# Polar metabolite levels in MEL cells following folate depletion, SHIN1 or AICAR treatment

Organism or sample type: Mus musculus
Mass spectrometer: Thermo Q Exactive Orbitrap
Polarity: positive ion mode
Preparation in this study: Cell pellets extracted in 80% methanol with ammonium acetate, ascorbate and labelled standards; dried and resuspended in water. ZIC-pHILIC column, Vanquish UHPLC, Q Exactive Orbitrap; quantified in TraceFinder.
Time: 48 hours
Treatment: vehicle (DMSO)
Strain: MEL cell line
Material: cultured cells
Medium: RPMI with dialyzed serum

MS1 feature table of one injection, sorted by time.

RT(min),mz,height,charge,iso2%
1.96,325.249,5.9e5,-,-
1.96,466.136,5.6e5,1,-
1.96,628.383,5.3e5,-,-
1.96,583.325,5.2e5,-,-
1.96,83.067,5.0e5,-,-
1.96,186.185,4.7e5,-,-
1.96,838.629,4.7e5,-,-
1.96,211.169,4.4e5,-,-
1.96,540.331,4.2e5,-,-
1.96,235.154,3.9e5,-,-
1.96,280.103,3.9e5,-,-
1.96,298.221,3.7e5,-,-
1.96,694.422,3.5e5,-,-
1.96,401.262,3.5e5,2,-
1.96,511.830,2.8e5,-,-
1.96,421.260,2.7e5,2,-
1.96,504.302,2.7e5,-,-
1.96,255.061,2.5e5,-,-
1.96,292.139,2.5e5,-,-
1.96,508.342,2.4e5,-,-
1.96,288.180,2.3e5,-,-
1.96,511.396,2.2e5,-,-
1.96,263.149,2.2e5,-,-
1.96,274.165,2.1e5,-,-
1.96,528.273,2.1e5,-,-
1.96,311.233,1.5e6,1,-
1.96,284.222,9.7e5,1,-
1.96,416.249,5.1e5,-,-
1.96,498.283,3.9e5,1,-
1.96,509.380,3.4e5,-,-
1.96,309.227,3.1e5,-,-
1.98,192.139,7.3e5,-,-
1.98,728.559,7.0e5,-,-
1.98,480.309,4.9e5,-,-
1.98,422.111,4.1e5,-,-
1.98,280.175,4.1e5,-,-
1.98,423.275,3.8e5,-,-
1.98,526.315,3.2e5,-,-
1.98,266.124,3.0e5,-,-
1.98,328.321,3.0e5,-,-
